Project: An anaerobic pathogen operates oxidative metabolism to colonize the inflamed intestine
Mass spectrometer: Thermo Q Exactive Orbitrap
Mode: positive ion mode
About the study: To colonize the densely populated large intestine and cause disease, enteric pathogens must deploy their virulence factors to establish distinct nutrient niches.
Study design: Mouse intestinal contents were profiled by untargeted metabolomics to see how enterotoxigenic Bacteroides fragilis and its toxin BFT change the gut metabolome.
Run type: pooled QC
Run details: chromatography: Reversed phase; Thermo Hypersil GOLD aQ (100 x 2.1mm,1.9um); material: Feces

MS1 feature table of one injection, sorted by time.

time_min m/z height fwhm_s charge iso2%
0.92 228.6138 1.3e6 6 - -
0.92 153.9485 1.2e6 7 - -
0.92 258.9371 1.1e6 5 - -
0.92 70.5143 1.1e6 6 - -
0.92 124.0870 1.1e6 7 - -
0.92 186.9811 1.1e6 7 - -
0.92 138.0894 1.1e6 4 - -
0.92 117.5760 1.1e6 4 - -
0.92 82.5411 1.1e6 7 - -
0.92 143.9591 9.8e5 7 - -
0.92 268.9477 9.8e5 6 - -
0.92 112.9667 9.8e5 6 - -
0.92 200.1030 9.1e5 6 - -
0.92 89.0087 8.6e5 6 - -
0.92 124.5840 8.4e5 5 - -
0.92 301.1507 8.4e5 6 - -
0.92 100.9671 8.3e5 7 - -
0.92 102.5709 8.3e5 5 - -
0.92 72.0090 8.1e5 5 - -
0.92 187.6292 8.0e5 6 - -
0.92 127.0028 7.9e5 5 - -
0.92 162.9675 7.8e5 5 - -
0.92 425.9524 7.8e5 5 - -
0.92 251.1601 7.6e5 7 - -
0.92 141.0510 7.3e5 7 - -
0.92 178.1081 7.2e5 8 - -
0.92 88.9530 7.2e5 5 - -
0.92 255.9445 7.1e5 6 - -
0.92 202.6344 7.1e5 6 - -
0.92 328.8979 6.8e5 4 - -
0.92 131.0816 6.4e5 5 - -
0.92 194.9752 6.4e5 6 - -
0.92 86.0968 6.2e5 6 - -
0.92 139.0979 5.8e5 7 - -
0.92 129.5761 5.8e5 7 - -
0.92 218.1865 5.8e5 8 - -
0.92 255.9383 5.8e5 5 - -
0.92 200.9375 5.8e5 5 - -
0.92 258.1448 5.5e5 5 - -
0.92 82.3478 5.4e5 5 - -
0.92 171.9918 4.9e5 5 - -
0.92 153.0947 4.7e5 5 - -
0.92 142.0739 4.7e5 5 - -
0.92 213.6084 4.6e5 6 - -
0.92 267.9286 4.5e5 4 - -
0.92 82.5515 4.4e5 4 - -
0.92 291.1661 4.4e5 4 - -
0.92 139.9880 4.3e5 5 - -
0.92 82.7279 4.3e5 6 - -
0.92 276.1666 4.2e5 8 - -
0.92 303.2139 4.1e5 8 - -
0.92 170.0663 4.0e5 4 - -
0.92 195.6263 4.0e5 6 - -
0.92 295.9688 3.4e5 4 - -
0.92 232.9283 3.2e5 4 - -
0.94 112.0868 2.6e6 7 - -
0.94 261.1558 1.9e6 5 - -
0.94 163.1078 1.6e6 4 - -
0.94 88.0235 1.3e6 6 - -
0.94 232.1405 1.2e6 7 - -
0.94 276.1555 1.2e6 4 - -
0.94 98.0138 9.0e5 7 - -
0.94 80.0347 8.7e5 5 - -
0.94 129.1022 8.7e5 6 - -
0.94 262.1511 6.9e5 6 - -
0.94 204.1708 5.5e5 7 - -
0.94 289.1619 4.8e5 4 - -
0.94 243.1087 4.7e5 3 - -
0.94 111.0391 4.6e5 8 - -
0.94 257.1244 3.9e5 8 - -
0.94 305.1820 3.6e5 4 - -
0.94 138.1027 3.6e5 7 - -
0.94 82.5443 3.5e5 5 - -
0.94 247.1401 3.3e5 8 - -
0.96 133.0972 2.4e6 4 - -
0.96 215.0879 1.8e6 4 - -
0.96 116.0706 1.5e6 4 - -
0.96 238.1549 1.2e6 8 - -
0.96 234.1812 9.2e5 6 - -
0.96 182.0927 8.2e5 5 - -
0.96 174.1602 7.8e5 7 - -
0.96 189.1712 6.9e5 7 - -
0.96 110.0712 4.6e5 9 - -
0.96 216.6320 4.6e5 8 - -
0.96 163.1443 3.9e5 6 - -
0.96 174.1352 3.2e5 7 - -
0.97 131.1292 1.5e6 7 - -
0.97 161.1286 1.2e6 6 - -
0.97 290.2075 4.4e5 5 - -
0.99 207.0508 2.0e6 4 - -
0.99 259.0641 1.4e6 4 - -
0.99 275.0381 8.4e5 4 - -
0.99 185.0689 8.0e5 5 - -
0.99 82.0269 7.4e5 6 - -
0.99 331.1474 5.8e5 5 - -
0.99 326.1325 4.9e5 4 - -
0.99 215.1504 4.4e5 7 - -
0.99 205.1548 3.8e5 6 - -
1.01 235.0568 2.1e6 4 - -
1.01 246.1563 7.5e5 8 - -
1.01 268.1636 7.3e5 7 - -
1.01 341.1433 6.0e5 4 - -
1.01 284.1364 4.5e5 7 - -
1.01 272.1968 3.9e5 4 - -
1.01 306.1036 3.4e5 4 - -
1.02 266.1598 2.2e6 5 - -
1.02 288.2281 1.8e6 3 - -
1.02 218.0427 1.3e6 4 - -
1.03 455.1160 2.7e6 3 - -
1.03 144.6178 1.6e6 3 - -
1.03 105.1041 1.5e6 3 - -
1.03 213.0482 1.4e6 3 - -
1.03 541.1738 8.3e5 4 - -
1.03 293.0843 8.3e5 3 - -
1.03 328.1865 7.0e5 4 - -
1.05 76.0394 2.7e6 3 - -
1.05 179.1285 2.6e6 4 - -
1.05 133.0606 2.6e6 3 - -
1.05 272.1715 2.5e6 5 - -
1.05 304.1503 2.4e6 5 - -
1.05 173.0557 2.1e6 4 - -
1.05 289.1505 1.9e6 3 - -
1.05 259.1399 1.8e6 2 - -
1.05 207.0976 1.8e6 4 - -
1.05 254.1136 1.4e6 3 - -
1.05 317.1453 1.4e6 5 - -
1.05 338.2199 1.4e6 3 - -
1.05 234.1084 1.3e6 7 - -
1.05 74.0600 1.3e6 4 - -
1.05 233.0632 1.1e6 3 - -
1.05 188.1156 1.1e6 3 - -
1.05 275.1349 9.5e5 9 - -
1.05 333.1767 9.2e5 5 - -
1.05 226.0820 9.0e5 6 - -
1.05 199.0832 6.2e5 4 - -
1.05 332.0949 5.0e5 4 - -
1.06 258.1092 2.7e6 3 - -
1.06 218.1136 2.4e6 3 - -
1.06 335.0637 2.2e6 3 - -
1.06 133.0739 2.2e6 3 - -
1.06 221.1133 2.0e6 3 - -
1.06 264.1190 2.0e6 3 - -
1.06 204.0980 1.9e6 4 - -
1.06 88.0396 1.9e6 3 - -
1.06 212.1127 1.7e6 5 - -
1.06 347.2289 1.7e6 5 - -
1.06 252.1077 1.7e6 4 - -
1.06 245.1358 1.6e6 3 - -
1.06 342.1396 1.6e6 8 - -
1.06 195.0864 1.5e6 4 - -
1.06 180.0866 1.5e6 5 - -
1.06 376.1460 1.4e6 4 - -
1.06 434.1871 1.4e6 5 - -
1.06 164.0918 1.3e6 5 - -
1.06 85.0288 1.2e6 5 - -
1.06 363.1144 1.2e6 4 - -
1.06 244.1292 1.2e6 6 - -
1.06 328.1059 1.2e6 3 - -
1.06 377.1665 1.1e6 10 - -
1.06 494.2092 1.0e6 4 - -
1.06 564.2131 9.6e5 7 - -
1.06 278.0983 9.3e5 3 - -
1.06 281.0802 9.3e5 3 - -
1.06 145.0496 9.1e5 5 - -
1.06 109.0283 8.3e5 3 - -
1.06 252.1441 8.3e5 4 - -
1.06 330.1769 6.9e5 4 - -
1.06 335.1194 6.7e5 3 - -
1.06 208.6527 6.7e5 4 - -
1.06 210.0973 6.4e5 6 - -
1.06 402.1616 6.4e5 9 - -
1.06 74.0237 5.7e5 6 - -
1.06 194.1026 4.7e5 4 - -
1.08 374.1657 2.7e6 5 - -
1.08 205.1183 2.3e6 8 - -
1.08 173.0421 2.3e6 5 - -
1.08 220.0816 2.1e6 4 - -
1.08 249.1081 1.9e6 8 - -
1.08 359.1556 1.7e6 4 - -
1.08 325.1129 1.6e6 5 - -
1.08 375.2234 1.5e6 4 - -
1.08 303.2027 1.5e6 3 - -
1.08 192.0867 1.3e6 4 - -
1.08 127.0389 1.3e6 4 - -
1.08 335.1557 1.3e6 4 - -
1.08 306.0931 1.3e6 4 - -
1.08 97.0286 1.2e6 5 - -
1.08 163.0601 1.2e6 4 - -
1.08 172.0717 1.0e6 3 - -
1.08 129.0658 1.0e6 4 - -
1.08 323.1450 1.0e6 4 - -
1.08 190.1187 9.8e5 3 - -
1.08 261.1081 8.9e5 6 - -
1.08 291.1298 8.8e5 4 - -
1.08 505.1758 8.6e5 3 - -
1.08 183.0865 8.4e5 3 - -
1.08 217.0819 7.3e5 10 - -
1.08 390.1615 6.9e5 8 - -
1.08 359.1667 6.9e5 3 - -
1.08 201.0983 6.8e5 3 - -
